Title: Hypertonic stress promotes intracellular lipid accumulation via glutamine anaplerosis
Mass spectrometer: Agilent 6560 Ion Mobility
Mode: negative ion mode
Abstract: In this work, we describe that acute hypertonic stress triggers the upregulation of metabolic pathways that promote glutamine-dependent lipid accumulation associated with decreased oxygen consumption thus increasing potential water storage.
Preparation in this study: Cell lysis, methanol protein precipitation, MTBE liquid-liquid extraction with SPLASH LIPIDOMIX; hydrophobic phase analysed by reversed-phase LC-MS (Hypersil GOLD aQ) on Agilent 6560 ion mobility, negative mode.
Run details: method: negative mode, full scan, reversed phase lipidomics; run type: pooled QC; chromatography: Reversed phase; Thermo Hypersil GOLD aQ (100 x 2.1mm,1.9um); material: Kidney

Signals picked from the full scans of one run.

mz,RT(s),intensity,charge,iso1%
1139.075,1011,8.3e3,-,-
317.004,1012,1.5e4,-,-
264.996,1012,1.5e4,-,-
231.004,1012,1.4e4,-,-
881.055,1012,1.3e4,-,-
369.034,1012,1.1e4,-,-
845.829,1012,1.1e4,-,-
1395.929,1012,1.0e4,-,-
1203.080,1012,8.7e3,-,-
178.995,1012,8.2e3,-,-
1207.083,1012,8.1e3,-,-
369.008,1013,1.8e4,-,-
581.020,1013,1.5e4,-,-
831.051,1013,1.3e4,-,-
941.060,1013,1.1e4,-,-
1175.080,1013,8.8e3,-,-
633.653,1014,1.3e4,-,-
283.000,1014,1.3e4,-,-
997.794,1014,1.1e4,-,-
1049.068,1014,9.9e3,-,-
787.047,1015,1.5e4,-,-
259.118,1015,9.7e3,-,-
1111.074,1015,9.3e3,-,-
1173.080,1015,8.9e3,-,-
1149.071,1015,8.3e3,-,-
252.991,1016,1.1e4,-,-
229.008,1016,9.4e3,-,-
230.988,1017,2.1e4,-,-
1023.808,1017,1.0e4,-,-
1396.933,1017,9.6e3,-,-
166.994,1017,9.1e3,-,-
214.994,1018,1.1e4,-,-
1077.069,1018,9.5e3,-,-
185.082,1018,8.4e3,-,-
617.031,1019,1.4e4,-,-
1043.066,1019,9.4e3,-,-
199.000,1019,8.6e3,-,-
317.160,1019,8.1e3,-,-
1447.962,1020,2.2e4,1,92
569.027,1020,1.7e4,-,-
297.001,1020,1.4e4,-,-
823.049,1020,1.3e4,-,-
1085.072,1020,1.0e4,-,-
1474.985,1020,8.5e3,-,-
1151.075,1020,8.4e3,-,-
1421.947,1021,2.5e4,1,98
345.007,1021,1.6e4,-,-
180.991,1021,1.4e4,-,-
251.003,1021,1.1e4,-,-
644.962,1021,1.0e4,-,-
271.191,1021,9.2e3,-,-
1153.078,1021,7.8e3,-,-
244.986,1022,2.1e4,-,-
744.955,1022,1.4e4,-,-
851.052,1022,1.3e4,-,-
917.890,1022,1.2e4,1,68
992.805,1022,9.6e3,-,-
1185.080,1022,8.2e3,-,-
1193.077,1022,8.1e3,-,-
966.789,1023,2.4e4,1,61
292.998,1023,1.3e4,-,-
943.060,1023,1.1e4,-,-
235.000,1023,9.5e3,-,-
1135.075,1023,9.0e3,-,-
1155.078,1023,8.3e3,-,-
1473.978,1023,8.1e3,-,-
942.713,1024,1.7e4,-,-
266.988,1024,1.2e4,-,-
271.005,1024,1.2e4,-,-
267.006,1024,1.1e4,-,-
211.000,1024,1.1e4,-,-
295.017,1024,1.1e4,-,-
715.040,1025,1.5e4,-,-
1205.082,1025,8.0e3,-,-
1235.084,1025,7.7e3,-,-
387.015,1026,1.8e4,-,-
313.006,1026,1.6e4,-,-
285.001,1026,1.5e4,-,-
305.020,1026,1.2e4,-,-
1133.073,1026,9.5e3,-,-
299.001,1027,1.7e4,-,-
607.032,1027,1.5e4,-,-
1189.080,1027,8.4e3,-,-
242.988,1028,1.4e4,-,-
254.996,1028,1.4e4,-,-
304.998,1028,1.4e4,-,-
845.051,1028,1.2e4,-,-
222.999,1028,1.1e4,-,-
214.996,1028,1.0e4,-,-
349.007,1029,1.6e4,-,-
605.031,1029,1.5e4,-,-
669.036,1029,1.4e4,-,-
264.991,1029,1.4e4,-,-
839.051,1029,1.3e4,-,-
943.718,1029,1.2e4,-,-
185.028,1029,1.1e4,-,-
265.009,1029,9.7e3,-,-
1083.072,1029,9.1e3,-,-
330.995,1030,2.0e4,-,-
901.709,1030,1.7e4,-,-
968.803,1030,1.6e4,1,56
655.036,1030,1.5e4,-,-
187.000,1030,1.1e4,-,-
1127.076,1030,9.0e3,-,-
1187.078,1030,8.2e3,-,-
625.034,1031,1.6e4,-,-
937.059,1031,1.2e4,-,-
220.985,1031,1.1e4,-,-
1079.070,1031,9.5e3,-,-
680.960,1031,9.1e3,-,-
1010.815,1032,2.3e4,1,66
557.028,1032,1.4e4,-,-
889.055,1032,1.3e4,-,-
911.058,1032,1.2e4,-,-
1400.960,1032,1.1e4,-,-
369.034,1032,1.1e4,-,-
1171.079,1032,8.3e3,-,-
201.113,1032,7.9e3,-,-
887.722,1033,1.7e4,1,62
693.038,1033,1.6e4,-,-
883.055,1033,1.2e4,-,-
987.062,1033,1.1e4,-,-
401.010,1034,1.9e4,-,-
611.032,1034,1.6e4,-,-
539.026,1034,1.4e4,-,-
585.029,1034,1.4e4,-,-
927.059,1034,1.2e4,-,-
1394.914,1034,1.1e4,-,-
373.186,1034,7.9e3,-,-
829.051,1035,1.4e4,-,-
297.002,1035,1.3e4,-,-
871.054,1035,1.3e4,-,-
989.063,1035,1.1e4,-,-
229.008,1035,8.7e3,-,-
369.003,1036,1.9e4,-,-
1345.916,1036,1.7e4,1,79
244.993,1036,1.7e4,-,-
873.863,1036,1.6e4,1,69
665.036,1036,1.5e4,-,-
737.043,1036,1.4e4,-,-
711.040,1036,1.4e4,-,-
699.040,1036,1.4e4,-,-
327.003,1036,1.4e4,-,-
1137.076,1036,8.8e3,-,-
1183.081,1036,8.0e3,-,-
1203.083,1036,7.9e3,-,-
317.160,1036,7.8e3,-,-
894.944,1037,2.3e4,-,-
619.031,1037,1.5e4,-,-
245.003,1037,1.5e4,-,-
429.016,1037,1.5e4,-,-
719.041,1037,1.4e4,-,-
365.009,1037,1.4e4,-,-
694.959,1037,1.3e4,-,-
799.049,1037,1.3e4,-,-
993.065,1037,1.1e4,-,-
260.997,1037,9.8e3,-,-
994.937,1037,9.3e3,-,-
845.855,1037,8.1e3,-,-
1181.076,1037,8.0e3,-,-
1185.083,1037,7.9e3,-,-
533.024,1038,1.6e4,-,-
639.035,1038,1.5e4,-,-
861.053,1038,1.3e4,-,-
875.054,1038,1.2e4,-,-
271.017,1038,9.3e3,-,-
1025.824,1040,9.6e3,-,-
127.040,1043,8.3e3,-,-
327.254,1044,8.7e3,-,-
489.023,1045,1.2e4,-,-
273.134,1046,1.5e4,-,-
313.238,1046,9.6e3,-,-
1475.996,1046,9.3e3,1,88
369.193,1046,8.9e3,-,-
1449.978,1047,2.2e4,1,88
661.687,1047,1.5e4,-,-
220.985,1048,1.1e4,-,-
271.004,1048,9.6e3,-,-
1385.949,1048,9.5e3,1,91
215.093,1048,9.2e3,-,-
355.285,1048,8.5e3,-,-
594.412,1049,1.6e4,-,-
305.020,1049,1.1e4,-,-
212.999,1049,1.0e4,-,-
387.202,1049,8.1e3,-,-
230.988,1050,1.9e4,-,-
675.699,1050,1.3e4,-,-
849.678,1050,1.2e4,-,-
1205.084,1050,8.2e3,-,-
445.012,1051,1.6e4,-,-
245.002,1051,1.4e4,-,-
292.999,1051,1.2e4,-,-
957.060,1051,1.2e4,-,-
644.962,1051,1.1e4,-,-
233.004,1051,9.9e3,-,-
630.963,1051,9.6e3,-,-
185.082,1051,8.8e3,-,-
961.062,1052,1.2e4,-,-
1003.063,1052,1.1e4,-,-
955.061,1052,1.1e4,-,-
